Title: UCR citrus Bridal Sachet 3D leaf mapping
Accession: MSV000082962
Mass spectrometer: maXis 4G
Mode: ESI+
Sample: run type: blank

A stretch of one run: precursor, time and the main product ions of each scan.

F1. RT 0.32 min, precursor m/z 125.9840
Vs (>50%):
84.956
S (20-50%):
102.969
M (5-20%):
111.037

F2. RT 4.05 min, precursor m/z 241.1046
Vs (>50%):
241.106
M (5-20%):
105.029, 223.983, 231.150, 215.017
W (<5%):
145.948, 198.985, 207.035, 238.031, 224.937, 232.953, 204.048, 181.970, 84.955, 226.990, 156.996

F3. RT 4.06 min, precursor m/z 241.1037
Vs (>50%):
241.105
M (5-20%):
174.967, 196.033, 229.889, 164.922, 156.018, 238.092, 178.049, 225.208, 140.067, 213.076, 213.026, 213.992, 227.129, 230.139

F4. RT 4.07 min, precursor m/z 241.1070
Vs (>50%):
241.106
S (20-50%):
131.001
M (5-20%):
216.929, 229.017, 237.974, 216.105, 223.047, 143.959, 171.009, 201.996, 149.011, 170.992, 197.008, 199.020, 238.835, 228.940, 231.955, 232.937, 208.160, 214.932, 238.977, 167.993

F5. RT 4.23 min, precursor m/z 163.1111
Vs (>50%):
163.109
M (5-20%):
107.049, 108.049, 148.059, 121.073, 153.059, 149.131, 157.943, 130.968, 134.993
W (<5%):
136.007

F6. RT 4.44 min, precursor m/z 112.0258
Vs (>50%):
112.026
S (20-50%):
93.016, 97.010, 99.018, 98.006
M (5-20%):
88.998, 88.028, 100.033, 107.007
W (<5%):
88.001

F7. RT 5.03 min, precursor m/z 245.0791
Vs (>50%):
245.081
M (5-20%):
198.990, 228.082, 179.002, 128.950, 212.963, 177.024, 196.959, 221.033, 232.051, 212.007, 213.115, 218.989, 223.051, 135.112, 195.022
W (<5%):
217.044, 140.069, 243.050, 197.970

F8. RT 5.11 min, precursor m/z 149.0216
Vs (>50%):
149.021
M (5-20%):
121.025, 120.018

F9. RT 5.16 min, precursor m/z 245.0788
Vs (>50%):
245.082
S (20-50%):
158.021
M (5-20%):
156.021, 149.014, 218.130, 241.000, 223.041, 121.961, 188.988, 165.008, 210.996, 224.953, 178.060, 197.031, 180.947, 232.987, 234.994, 159.029, 179.098, 235.027, 163.994, 184.950

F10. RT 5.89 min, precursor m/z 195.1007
Vs (>50%):
167.071
S (20-50%):
95.046, 150.061, 149.057, 168.072
M (5-20%):
121.024, 193.050, 123.074, 163.008, 179.968, 168.042, 130.995, 149.077, 188.090, 149.004, 154.057, 81.029, 188.001, 164.057, 188.968, 162.045, 172.037

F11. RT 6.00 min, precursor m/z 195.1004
Vs (>50%):
167.068, 195.103
S (20-50%):
95.046
M (5-20%):
149.056, 191.018, 124.953, 149.025, 180.075, 172.022, 177.983, 164.032, 186.881, 193.103, 111.062, 167.125, 169.936, 181.035, 130.998, 154.977, 139.052, 142.999, 181.097

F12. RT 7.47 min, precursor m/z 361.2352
Vs (>50%):
361.238
M (5-20%):
230.006, 321.115
W (<5%):
341.286

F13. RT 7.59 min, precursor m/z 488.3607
Vs (>50%):
488.362, 471.334
S (20-50%):
359.207
M (5-20%):
472.342, 277.215, 233.191, 89.056, 133.084, 121.065, 165.089, 209.118, 321.243, 177.113
W (<5%):
360.211, 278.220, 234.193

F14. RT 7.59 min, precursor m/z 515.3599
Vs (>50%):
515.363
S (20-50%):
89.056, 277.216, 233.191, 403.231, 133.085, 177.115, 121.060
M (5-20%):
321.243, 191.107, 221.142, 209.114, 253.127, 404.244, 471.329, 265.162, 400.186, 392.950, 259.214, 322.241, 134.087, 135.079

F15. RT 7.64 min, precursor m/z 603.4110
Vs (>50%):
603.417
S (20-50%):
277.220, 89.057, 177.114, 491.288, 133.086, 233.192
M (5-20%):
309.199, 221.137, 121.061, 278.217, 253.141, 147.078, 300.189, 178.113, 168.117, 233.168, 526.777, 342.823, 87.039, 120.052, 175.099

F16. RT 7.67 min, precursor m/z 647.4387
Vs (>50%):
133.084, 647.443, 277.219
S (20-50%):
233.190, 89.056, 309.188, 535.319
M (5-20%):
321.239, 209.115, 303.231, 165.090, 503.922, 644.356, 322.242, 247.114, 178.116, 603.022, 278.270, 359.196, 233.135, 537.307, 175.094

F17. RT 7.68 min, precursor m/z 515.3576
Vs (>50%):
515.362, 233.188
S (20-50%):
403.237, 277.221, 165.089, 121.064, 177.109, 133.083
M (5-20%):
89.058, 486.825, 508.847, 119.043, 207.102, 509.336, 223.950, 275.227, 113.125, 191.107, 253.140, 315.184, 279.209, 135.114

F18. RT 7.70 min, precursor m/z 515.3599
Vs (>50%):
515.365
S (20-50%):
403.231, 133.084
M (5-20%):
89.054, 121.061, 277.219, 233.193, 315.183, 150.069, 209.116, 428.219, 404.233, 453.786, 81.030, 403.190, 135.100, 511.308, 117.088, 339.720, 163.069, 276.155, 405.235

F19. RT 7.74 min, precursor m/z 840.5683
Vs (>50%):
840.574
M (5-20%):
277.212, 233.188, 177.107, 89.057, 133.068, 278.221, 824.546, 93.061, 823.532, 119.047, 149.092, 442.780, 261.032, 474.984, 199.109
W (<5%):
307.171, 145.060, 211.127, 713.487, 742.658, 117.067

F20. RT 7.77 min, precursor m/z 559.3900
Vs (>50%):
559.389
S (20-50%):
133.082, 447.259, 277.219, 89.054
M (5-20%):
177.113, 233.192, 322.242, 515.364, 165.090, 255.153, 147.080, 131.075, 359.207, 254.156, 221.139, 321.248, 91.071, 364.945
W (<5%):
150.060, 235.195, 515.483

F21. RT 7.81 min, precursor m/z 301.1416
Vs (>50%):
301.144
S (20-50%):
299.172
M (5-20%):
277.154, 245.079, 288.922, 299.346, 269.941, 181.982
W (<5%):
133.053, 152.060, 231.060, 273.991, 269.138, 251.031, 238.883, 248.942, 268.846, 227.119, 276.043, 279.976, 283.177, 163.014

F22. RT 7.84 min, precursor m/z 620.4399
Vs (>50%):
620.442
S (20-50%):
603.412
M (5-20%):
133.085, 89.056, 277.215, 233.195, 121.061, 147.080, 491.287
W (<5%):
191.106, 604.414, 321.244, 165.090, 234.199, 149.093, 177.118, 221.150, 433.472, 259.207, 243.119, 280.235, 471.480

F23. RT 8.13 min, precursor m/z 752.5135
Vs (>50%):
752.523
S (20-50%):
277.217
M (5-20%):
133.090, 89.057, 233.193, 735.503, 177.114, 87.045, 175.099, 271.149, 278.221, 119.087, 165.089
W (<5%):
736.478, 177.055, 235.135, 210.123, 261.231, 159.115, 173.096, 221.140, 263.155

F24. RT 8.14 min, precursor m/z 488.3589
Vs (>50%):
488.362, 471.327
S (20-50%):
359.208
M (5-20%):
121.062, 233.193, 472.333, 133.086, 177.113, 234.192, 209.123, 163.108, 259.133, 271.165, 163.078, 473.347
W (<5%):
277.235, 265.165, 322.936, 397.245, 122.059, 159.112, 247.196

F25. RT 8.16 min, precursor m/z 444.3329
Vs (>50%):
427.305, 444.338
S (20-50%):
209.122, 277.219, 315.180, 233.189, 278.224
M (5-20%):
428.315, 372.829, 121.100, 225.983, 418.827, 165.091, 369.017, 133.084, 89.054, 177.100, 266.981, 387.234, 321.244, 149.089, 207.141

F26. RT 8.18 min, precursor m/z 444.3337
Vs (>50%):
427.306, 444.340
S (20-50%):
315.175, 121.064, 233.194
M (5-20%):
428.305, 277.241, 354.891, 165.093, 271.152, 120.976, 324.874, 166.077, 316.193, 299.968, 337.164, 132.985, 231.151, 133.074, 147.076, 227.126, 320.825

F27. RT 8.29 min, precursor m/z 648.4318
Vs (>50%):
648.433
M (5-20%):
277.217, 133.084, 233.192, 177.117, 233.225, 89.054, 131.068
W (<5%):
121.061, 147.078, 150.064, 603.385, 165.092, 535.308, 209.111, 163.076, 259.201, 491.294, 283.168, 259.227, 205.101, 590.451

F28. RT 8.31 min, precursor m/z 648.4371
Vs (>50%):
648.436
S (20-50%):
277.216, 89.056
M (5-20%):
535.310, 233.188, 121.063, 221.138, 536.320, 120.109, 222.143, 298.163
W (<5%):
219.120, 129.100, 187.002, 566.895, 113.069, 447.213, 637.458, 87.029, 91.051, 117.051, 191.129

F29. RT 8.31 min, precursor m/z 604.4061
Vs (>50%):
604.407
S (20-50%):
233.188, 277.218
M (5-20%):
134.085, 165.088, 221.136, 177.106, 253.150, 600.877, 205.099, 279.217, 90.059, 505.060, 133.082, 279.163, 207.136, 89.054, 115.052, 261.201, 278.223, 119.037, 591.355

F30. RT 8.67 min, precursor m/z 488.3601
Vs (>50%):
471.328, 488.362
S (20-50%):
121.061, 359.204
M (5-20%):
277.215, 89.056, 472.328, 472.373, 453.293, 133.084, 233.185, 421.210, 107.068, 227.018, 349.924, 177.101, 177.116, 234.191, 178.108, 271.155, 383.270, 208.951
